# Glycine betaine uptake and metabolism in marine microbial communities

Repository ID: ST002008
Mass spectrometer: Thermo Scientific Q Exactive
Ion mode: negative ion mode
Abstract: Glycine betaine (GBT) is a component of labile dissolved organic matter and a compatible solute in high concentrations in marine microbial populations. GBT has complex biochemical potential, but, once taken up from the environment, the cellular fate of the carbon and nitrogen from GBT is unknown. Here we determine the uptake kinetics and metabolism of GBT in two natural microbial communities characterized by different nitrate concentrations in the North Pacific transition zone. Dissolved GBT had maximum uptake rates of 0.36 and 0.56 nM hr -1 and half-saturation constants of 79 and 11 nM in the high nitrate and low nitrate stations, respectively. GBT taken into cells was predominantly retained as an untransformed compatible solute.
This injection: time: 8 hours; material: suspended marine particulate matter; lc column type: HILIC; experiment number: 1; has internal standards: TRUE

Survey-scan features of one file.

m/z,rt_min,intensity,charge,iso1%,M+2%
60.947,10.50,3.6e5,-,-,-
249.970,10.50,1.4e5,-,-,-
256.890,10.50,1.3e5,-,-,-
61.036,10.51,3.1e5,-,-,-
339.904,10.51,1.9e5,-,-,-
312.902,10.51,1.3e5,-,-,-
72.992,10.51,1.2e5,-,-,-
129.055,10.51,8.1e4,-,-,-
61.027,10.53,3.3e5,-,-,-
164.038,10.53,1.7e5,-,-,-
102.055,10.53,1.3e5,-,-,-
96.008,10.53,1.1e5,-,-,-
275.075,10.54,2.4e5,-,-,-
146.024,10.54,9.8e4,-,-,-
61.017,10.57,4.0e5,-,-,-
60.967,10.57,3.2e5,-,-,-
60.966,10.59,1.9e5,-,-,-
267.025,10.61,1.8e5,-,-,-
256.236,10.62,1.3e5,-,-,-
219.045,10.62,1.2e5,-,-,-
289.070,10.64,2.0e5,-,-,-
179.056,10.65,2.4e5,-,-,-
293.176,10.65,1.3e5,-,-,-
114.935,10.67,2.9e5,-,-,-
61.036,10.72,2.9e5,-,-,-
138.019,10.72,1.3e5,-,-,-
209.934,10.73,1.1e5,-,-,-
210.931,10.75,4.6e5,-,-,-
194.939,10.75,3.4e5,-,-,-
134.960,10.75,2.6e5,-,-,-
310.902,10.75,2.5e5,-,-,-
237.124,10.75,1.9e5,-,-,-
348.870,10.75,1.7e5,-,-,-
134.972,10.75,1.7e5,-,-,-
292.892,10.75,1.5e5,-,-,-
102.055,10.75,1.4e5,-,-,-
288.909,10.75,1.1e5,-,-,-
173.957,10.76,6.0e5,1,18,-
96.976,10.76,5.0e5,-,-,-
174.954,10.76,3.4e5,-,-,-
